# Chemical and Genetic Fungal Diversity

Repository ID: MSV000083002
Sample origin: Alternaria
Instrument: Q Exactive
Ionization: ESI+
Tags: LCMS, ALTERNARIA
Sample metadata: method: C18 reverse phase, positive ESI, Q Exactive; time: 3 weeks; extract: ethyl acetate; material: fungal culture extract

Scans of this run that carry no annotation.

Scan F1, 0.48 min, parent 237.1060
peak_list <- data.frame(mz = c(111.0799, 139.0386, 153.0543, 173.0957, 191.0698, 191.1059, 205.0805, 218.0892, 219.0646, 237.1067),
  intensity = c(62, 92, 74, 98, 86, 84, 107, 59, 97, 1000))

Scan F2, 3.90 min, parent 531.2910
peak_list <- data.frame(mz = c(405.2233, 406.2266, 531.2914),
  intensity = c(427, 46, 1000))

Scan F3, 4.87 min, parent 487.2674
peak_list <- data.frame(mz = c(69.0698, 81.0697, 97.0646, 127.0750, 189.1269, 217.1217, 249.1268, 343.1891, 371.1838, 487.2640),
  intensity = c(80, 104, 94, 102, 71, 142, 119, 87, 109, 1000))

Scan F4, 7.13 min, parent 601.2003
peak_list <- data.frame(mz = c(347.1240, 375.1188, 376.1224),
  intensity = c(45, 1000, 121))
